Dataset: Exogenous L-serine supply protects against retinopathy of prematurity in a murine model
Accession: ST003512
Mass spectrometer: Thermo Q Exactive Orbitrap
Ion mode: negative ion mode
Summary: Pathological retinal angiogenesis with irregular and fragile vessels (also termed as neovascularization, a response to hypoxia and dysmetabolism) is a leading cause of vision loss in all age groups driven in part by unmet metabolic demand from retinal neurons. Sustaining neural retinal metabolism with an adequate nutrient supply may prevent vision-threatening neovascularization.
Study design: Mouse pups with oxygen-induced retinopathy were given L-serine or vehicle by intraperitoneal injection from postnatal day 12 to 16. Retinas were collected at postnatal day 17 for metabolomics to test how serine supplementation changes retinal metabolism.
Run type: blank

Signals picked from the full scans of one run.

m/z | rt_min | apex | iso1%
82.040 | 22.74 | 1.2e4 | -
159.066 | 22.74 | 1.2e4 | -
235.078 | 22.74 | 7.4e3 | -
156.076 | 22.74 | 7.3e3 | -
301.050 | 22.74 | 6.3e3 | -
182.108 | 22.74 | 5.9e3 | -
113.034 | 22.74 | 5.7e3 | -
163.111 | 22.74 | 5.5e3 | -
161.046 | 22.74 | 5.4e3 | -
205.093 | 22.78 | 1.1e4 | -
278.892 | 22.78 | 6.4e3 | -
187.070 | 22.83 | 5.3e3 | -
172.997 | 22.85 | 1.5e4 | -
119.039 | 22.85 | 1.0e4 | -
76.981 | 22.85 | 9.0e3 | -
178.982 | 22.90 | 2.4e4 | -
216.918 | 22.90 | 5.6e3 | -
115.002 | 22.96 | 5.0e3 | -
173.961 | 22.99 | 5.8e3 | -
220.178 | 22.99 | 5.5e3 | -
238.899 | 23.01 | 1.1e4 | -
127.050 | 23.03 | 5.5e3 | -
360.838 | 23.03 | 5.1e3 | -
232.895 | 23.06 | 7.4e3 | -
254.874 | 23.06 | 7.4e3 | -
360.826 | 23.10 | 5.6e3 | -
88.487 | 23.13 | 5.2e3 | -
172.999 | 23.15 | 1.3e4 | -
119.040 | 23.15 | 7.6e3 | -
84.691 | 23.17 | 6.4e3 | -
147.028 | 23.17 | 6.0e3 | -
304.860 | 23.17 | 5.5e3 | -
78.384 | 23.17 | 5.3e3 | -
338.859 | 23.19 | 1.0e4 | -
224.915 | 23.19 | 5.5e3 | -
78.383 | 23.24 | 6.5e3 | -
118.992 | 23.26 | 9.9e3 | -
161.045 | 23.33 | 9.3e3 | -
146.035 | 23.33 | 7.6e3 | -
97.039 | 23.33 | 6.2e3 | -
188.056 | 23.33 | 6.0e3 | -
184.062 | 23.33 | 6.0e3 | -
191.056 | 23.33 | 5.3e3 | -
95.984 | 23.38 | 8.1e3 | -
159.112 | 23.40 | 1.2e4 | -
341.195 | 23.45 | 5.7e3 | -
250.905 | 23.47 | 1.4e4 | -
76.957 | 23.47 | 9.7e3 | -
190.072 | 23.47 | 8.4e3 | -
278.880 | 23.49 | 1.5e4 | -
344.864 | 23.49 | 5.4e3 | -
336.868 | 23.52 | 6.7e3 | -
316.877 | 23.54 | 1.2e4 | -
84.691 | 23.56 | 6.3e3 | -
88.486 | 23.56 | 5.6e3 | -
172.928 | 23.59 | 1.6e4 | -
172.999 | 23.59 | 1.5e4 | -
136.935 | 23.59 | 1.5e4 | -
344.852 | 23.59 | 9.7e3 | -
107.043 | 23.63 | 1.9e4 | -
118.040 | 23.63 | 1.6e4 | -
154.061 | 23.63 | 6.5e3 | -
172.997 | 23.66 | 1.6e4 | -
175.061 | 23.66 | 1.3e4 | -
154.980 | 23.66 | 8.8e3 | -
161.045 | 23.66 | 7.6e3 | -
94.029 | 23.66 | 6.0e3 | -
236.952 | 23.68 | 5.4e3 | -
244.931 | 23.68 | 5.2e3 | -
120.019 | 23.70 | 3.0e4 | -
176.928 | 23.70 | 1.8e4 | -
204.938 | 23.70 | 7.1e3 | -
180.990 | 23.70 | 6.5e3 | -
172.915 | 23.72 | 2.6e4 | -
216.088 | 23.72 | 7.2e3 | -
173.961 | 23.75 | 6.3e3 | -
149.046 | 23.77 | 9.7e3 | -
151.061 | 23.77 | 5.2e3 | -
238.888 | 23.79 | 1.2e4 | -
177.077 | 23.79 | 7.8e3 | -
228.088 | 23.82 | 5.5e3 | -
93.008 | 23.82 | 5.5e3 | -
172.916 | 23.84 | 2.5e4 | -
328.878 | 23.84 | 9.1e3 | -
119.039 | 23.86 | 1.1e4 | -
154.912 | 23.86 | 8.3e3 | -
220.146 | 23.86 | 5.6e3 | -
76.981 | 23.88 | 1.0e4 | -
76.957 | 23.91 | 7.9e3 | -
150.946 | 23.93 | 5.7e3 | -
144.055 | 24.05 | 8.8e3 | -
198.077 | 24.05 | 7.7e3 | -
173.082 | 24.05 | 6.5e3 | -
316.868 | 24.05 | 5.5e3 | -
108.055 | 24.05 | 5.1e3 | -
172.915 | 24.07 | 2.6e4 | -
92.024 | 24.07 | 1.6e4 | -
175.061 | 24.07 | 1.2e4 | -
108.019 | 24.07 | 1.1e4 | -
160.050 | 24.07 | 1.1e4 | -
162.066 | 24.07 | 1.1e4 | -
172.061 | 24.07 | 8.3e3 | -
116.024 | 24.07 | 7.7e3 | -
90.009 | 24.09 | 1.4e4 | -
187.061 | 24.09 | 9.5e3 | -
161.046 | 24.09 | 8.2e3 | -
119.024 | 24.09 | 7.4e3 | -
173.045 | 24.09 | 6.8e3 | -
171.066 | 24.11 | 1.3e4 | -
147.066 | 24.11 | 1.0e4 | -
147.028 | 24.11 | 6.1e3 | -
172.997 | 24.14 | 2.1e4 | -
157.051 | 24.14 | 1.6e4 | -
189.077 | 24.14 | 1.1e4 | -
154.981 | 24.14 | 1.1e4 | -
270.880 | 24.18 | 5.5e3 | -
372.835 | 24.18 | 5.3e3 | -
196.902 | 24.23 | 7.5e3 | -
176.928 | 24.25 | 1.9e4 | -
154.911 | 24.25 | 1.2e4 | -
78.383 | 24.27 | 6.6e3 | -
84.690 | 24.27 | 5.9e3 | -
146.985 | 24.34 | 1.0e4 | -
252.950 | 24.37 | 5.3e3 | -
212.957 | 24.41 | 1.1e4 | -
178.965 | 24.41 | 8.8e3 | -
140.045 | 24.41 | 5.2e3 | -
136.935 | 24.44 | 1.6e4 | -
107.024 | 24.44 | 1.1e4 | -
201.077 | 24.44 | 7.2e3 | -
342.997 | 24.44 | 5.3e3 | -
96.055 | 24.46 | 6.1e3 | -
119.040 | 24.48 | 8.6e3 | -
149.046 | 24.48 | 8.6e3 | -
78.383 | 24.50 | 5.9e3 | -
221.907 | 24.50 | 5.9e3 | -
88.487 | 24.50 | 5.3e3 | -
173.961 | 24.53 | 6.5e3 | -
136.935 | 24.57 | 1.8e4 | -
84.691 | 24.57 | 7.1e3 | -
121.020 | 24.57 | 5.5e3 | -
295.769 | 24.60 | 5.6e3 | -
216.921 | 24.62 | 1.5e4 | -
89.013 | 24.62 | 5.2e3 | -
88.487 | 24.67 | 5.9e3 | -
121.020 | 24.67 | 5.1e3 | -
157.942 | 24.69 | 5.4e3 | -
462.299 | 24.69 | 5.2e3 | -
337.905 | 24.69 | 5.1e3 | -
176.928 | 24.71 | 2.0e4 | -
196.934 | 24.78 | 1.7e4 | -
175.061 | 24.78 | 7.5e3 | -
173.961 | 24.83 | 1.0e4 | -
183.999 | 24.83 | 6.1e3 | -
112.984 | 24.83 | 5.3e3 | -
136.935 | 24.85 | 1.7e4 | -
78.383 | 24.87 | 7.2e3 | -
69.915 | 24.87 | 5.3e3 | -
172.916 | 24.94 | 2.7e4 | -
154.911 | 24.94 | 1.3e4 | -
94.995 | 24.97 | 2.3e4 | -
175.061 | 25.03 | 8.7e3 | -
149.046 | 25.03 | 7.7e3 | -
154.982 | 25.06 | 1.1e4 | -
76.981 | 25.06 | 9.6e3 | -
118.993 | 25.06 | 7.6e3 | -
78.383 | 25.06 | 6.7e3 | -
147.028 | 25.06 | 5.9e3 | -
157.310 | 25.06 | 5.1e3 | -
120.019 | 25.08 | 3.1e4 | -
154.912 | 25.08 | 9.8e3 | -
76.957 | 25.08 | 7.6e3 | -
84.691 | 25.08 | 6.4e3 | -
154.981 | 25.10 | 1.4e4 | -
74.993 | 25.10 | 5.8e3 | -
78.383 | 25.15 | 6.3e3 | -
82.953 | 25.17 | 2.0e4 | -
176.928 | 25.19 | 2.4e4 | -
172.997 | 25.19 | 1.9e4 | -
175.061 | 25.22 | 6.8e3 | -
154.911 | 25.26 | 1.4e4 | -
180.990 | 25.28 | 7.4e3 | -
121.020 | 25.28 | 7.1e3 | -
172.915 | 25.31 | 2.7e4 | -
136.935 | 25.31 | 2.2e4 | -
118.992 | 25.31 | 1.0e4 | -
119.040 | 25.31 | 6.9e3 | -
69.916 | 25.31 | 5.4e3 | -
100.679 | 25.31 | 5.0e3 | -
176.928 | 25.35 | 2.4e4 | -
145.051 | 25.38 | 3.0e4 | -
149.046 | 25.38 | 1.1e4 | -
175.061 | 25.38 | 1.1e4 | -
90.009 | 25.38 | 1.1e4 | -
189.077 | 25.38 | 9.3e3 | -
119.024 | 25.38 | 8.7e3 | -
161.046 | 25.38 | 7.5e3 | -
116.024 | 25.38 | 6.3e3 | -
98.035 | 25.38 | 5.7e3 | -
139.050 | 25.38 | 5.2e3 | -
196.928 | 25.40 | 6.8e3 | -
296.882 | 25.40 | 5.5e3 | -
172.998 | 25.42 | 2.4e4 | -
154.981 | 25.42 | 1.3e4 | -
76.981 | 25.42 | 1.1e4 | -
175.042 | 25.42 | 5.3e3 | -
204.912 | 25.44 | 2.4e4 | -
76.957 | 25.54 | 1.0e4 | -
118.993 | 25.54 | 8.6e3 | -
256.895 | 25.54 | 6.4e3 | -
154.981 | 25.56 | 1.3e4 | -
149.046 | 25.56 | 8.4e3 | -
180.990 | 25.56 | 6.0e3 | -
172.998 | 25.58 | 2.4e4 | -
134.863 | 25.58 | 6.8e3 | -
322.885 | 25.60 | 1.2e4 | -
88.487 | 25.60 | 6.3e3 | -
221.908 | 25.63 | 6.4e3 | -
224.877 | 25.63 | 5.0e3 | -
119.039 | 25.67 | 1.0e4 | -
78.383 | 25.67 | 5.1e3 | -
161.045 | 25.70 | 7.8e3 | -
188.056 | 25.70 | 5.1e3 | -
260.873 | 25.72 | 1.2e4 | -
196.934 | 25.74 | 2.0e4 | -
172.915 | 25.76 | 3.1e4 | -
185.111 | 25.76 | 7.0e3 | -
173.046 | 25.76 | 5.8e3 | -
173.960 | 25.79 | 8.6e3 | -
78.383 | 25.79 | 6.7e3 | -
68.013 | 25.81 | 1.0e4 | -
161.046 | 25.81 | 9.7e3 | -
93.008 | 25.81 | 6.4e3 | -
201.077 | 25.81 | 6.3e3 | -
191.056 | 25.81 | 5.3e3 | -
147.028 | 25.83 | 6.8e3 | -
228.088 | 25.83 | 6.3e3 | -
140.045 | 25.83 | 6.2e3 | -
111.055 | 25.86 | 6.5e3 | -
172.997 | 25.88 | 2.6e4 | -
193.072 | 25.90 | 5.7e3 | -
178.061 | 25.90 | 5.2e3 | -
149.045 | 25.92 | 1.1e4 | -
258.880 | 25.99 | 7.6e3 | -
161.045 | 25.99 | 5.2e3 | -
88.039 | 25.99 | 5.1e3 | -
176.928 | 26.02 | 2.6e4 | -
84.691 | 26.02 | 7.6e3 | -
120.019 | 26.04 | 2.9e4 | -
136.935 | 26.04 | 2.2e4 | -
173.960 | 26.04 | 8.7e3 | -
84.691 | 26.04 | 6.5e3 | -
205.831 | 26.06 | 2.2e4 | -
154.911 | 26.06 | 1.4e4 | -
337.905 | 26.06 | 5.5e3 | -
149.045 | 26.06 | 5.1e3 | -
118.992 | 26.08 | 9.9e3 | -
78.382 | 26.08 | 7.2e3 | -
149.045 | 26.13 | 6.7e3 | -
372.834 | 26.13 | 6.0e3 | -
84.692 | 26.13 | 5.7e3 | -
148.972 | 26.15 | 2.5e4 | -
294.929 | 26.15 | 5.6e3 | -
161.045 | 26.20 | 5.3e3 | -
139.050 | 26.25 | 5.5e3 | -
109.990 | 26.25 | 5.5e3 | -
216.921 | 26.27 | 1.9e4 | -
149.045 | 26.27 | 8.9e3 | -
222.029 | 26.27 | 5.3e3 | -
168.987 | 26.27 | 5.1e3 | -
78.383 | 26.29 | 6.0e3 | -
139.998 | 26.29 | 5.7e3 | -
262.918 | 26.29 | 5.4e3 | -
341.108 | 26.29 | 5.4e3 | -
172.998 | 26.32 | 2.5e4 | -
137.939 | 26.32 | 7.1e3 | -
499.148 | 26.32 | 7.0e3 | -
88.487 | 26.32 | 6.3e3 | -
154.981 | 26.34 | 1.4e4 | -
119.039 | 26.34 | 1.1e4 | -
276.887 | 26.38 | 5.7e3 | -
135.055 | 26.38 | 5.5e3 | -
336.868 | 26.38 | 5.3e3 | -
172.915 | 26.41 | 3.0e4 | -
115.039 | 26.41 | 5.2e3 | -
118.992 | 26.43 | 9.9e3 | -
76.956 | 26.45 | 1.1e4 | -
149.046 | 26.47 | 1.2e4 | -
161.045 | 26.50 | 5.3e3 | -
88.486 | 26.52 | 5.9e3 | -
120.019 | 26.54 | 2.5e4 | -
93.000 | 26.54 | 6.2e3 | -
121.020 | 26.54 | 5.6e3 | -
136.935 | 26.57 | 2.2e4 | -
216.920 | 26.57 | 1.6e4 | -
154.981 | 26.57 | 1.4e4 | -
173.960 | 26.59 | 1.0e4 | -
149.045 | 26.59 | 8.0e3 | -
283.030 | 26.59 | 6.2e3 | -
235.931 | 26.61 | 6.3e3 | -
207.011 | 26.61 | 5.1e3 | -
196.053 | 26.63 | 5.2e3 | -
172.916 | 26.66 | 2.9e4 | -
154.982 | 26.66 | 1.1e4 | -
118.993 | 26.66 | 8.0e3 | -
119.040 | 26.66 | 7.3e3 | -
120.019 | 26.68 | 3.0e4 | -
161.045 | 26.70 | 5.3e3 | -
221.909 | 26.73 | 5.9e3 | -
69.915 | 26.73 | 5.7e3 | -
278.921 | 26.73 | 5.4e3 | -
134.039 | 26.75 | 5.3e3 | -
216.921 | 26.79 | 1.5e4 | -
353.946 | 26.79 | 5.0e3 | -
196.943 | 26.84 | 5.1e3 | -
84.692 | 26.86 | 7.0e3 | -
221.911 | 26.88 | 6.2e3 | -
326.909 | 26.88 | 5.9e3 | -
335.937 | 26.91 | 5.1e3 | -
78.382 | 26.93 | 7.7e3 | -
89.013 | 26.93 | 5.8e3 | -
276.931 | 26.93 | 5.5e3 | -
184.061 | 26.93 | 5.4e3 | -
160.948 | 26.93 | 5.2e3 | -
158.046 | 26.93 | 5.2e3 | -
232.895 | 26.95 | 5.3e3 | -
258.957 | 26.98 | 5.3e3 | -
149.046 | 27.00 | 1.3e4 | -
161.046 | 27.00 | 8.0e3 | -
135.030 | 27.00 | 5.1e3 | -
172.916 | 27.02 | 2.7e4 | -
76.981 | 27.02 | 8.3e3 | -
78.382 | 27.02 | 6.9e3 | -
136.935 | 27.07 | 2.1e4 | -
121.020 | 27.07 | 6.1e3 | -
172.998 | 27.11 | 2.5e4 | -
76.981 | 27.11 | 1.1e4 | -
74.992 | 27.11 | 5.8e3 | -
127.050 | 27.14 | 6.1e3 | -
115.002 | 27.16 | 6.2e3 | -
179.982 | 27.16 | 6.0e3 | -
175.042 | 27.18 | 5.3e3 | -
147.028 | 27.21 | 7.8e3 | -
100.678 | 27.21 | 5.9e3 | -
88.486 | 27.21 | 5.6e3 | -
134.038 | 27.25 | 5.0e3 | -
120.019 | 27.27 | 2.8e4 | -
172.915 | 27.30 | 3.0e4 | -
176.928 | 27.30 | 2.7e4 | -
321.100 | 27.30 | 6.4e3 | -
358.879 | 27.30 | 5.2e3 | -
138.029 | 27.37 | 6.0e3 | -
106.020 | 27.37 | 5.2e3 | -
173.960 | 27.39 | 8.1e3 | -
88.486 | 27.39 | 5.8e3 | -
115.039 | 27.39 | 5.2e3 | -
134.040 | 27.41 | 5.4e3 | -
163.111 | 27.43 | 5.2e3 | -
176.928 | 27.46 | 2.5e4 | -
190.061 | 27.46 | 5.6e3 | -
88.487 | 27.46 | 5.6e3 | -
335.901 | 27.48 | 5.3e3 | -
172.998 | 27.53 | 2.7e4 | -
148.972 | 27.53 | 2.1e4 | -
179.056 | 27.55 | 6.7e3 | -
216.921 | 27.57 | 1.8e4 | -
513.164 | 27.57 | 6.4e3 | -
462.298 | 27.59 | 5.5e3 | -
173.082 | 27.64 | 5.2e3 | -
119.039 | 27.66 | 9.6e3 | -
121.020 | 27.66 | 6.3e3 | -
382.904 | 27.66 | 5.1e3 | -
98.035 | 27.68 | 6.0e3 | -
78.383 | 27.68 | 5.4e3 | -
228.088 | 27.71 | 5.2e3 | -
129.018 | 27.71 | 5.2e3 | -
119.040 | 27.73 | 7.0e3 | -
358.879 | 27.73 | 5.8e3 | -
134.864 | 27.75 | 5.9e3 | -
229.083 | 27.75 | 5.5e3 | -
88.486 | 27.75 | 5.3e3 | -
172.915 | 27.78 | 3.0e4 | -
154.911 | 27.78 | 1.5e4 | -
78.383 | 27.78 | 6.4e3 | -
176.928 | 27.80 | 2.7e4 | -
136.935 | 27.80 | 2.1e4 | -
173.960 | 27.80 | 8.8e3 | -
294.895 | 27.80 | 5.9e3 | -
69.915 | 27.80 | 5.3e3 | -
78.383 | 27.82 | 5.6e3 | -
84.691 | 27.84 | 6.8e3 | -
94.995 | 27.87 | 2.8e4 | -
161.046 | 27.87 | 1.3e4 | -
74.992 | 27.89 | 5.6e3 | -
149.034 | 27.91 | 5.3e3 | -
276.931 | 27.96 | 5.4e3 | -
221.911 | 27.98 | 6.1e3 | -
90.009 | 28.03 | 1.7e4 | -
116.024 | 28.03 | 1.1e4 | -
144.055 | 28.03 | 8.3e3 | -
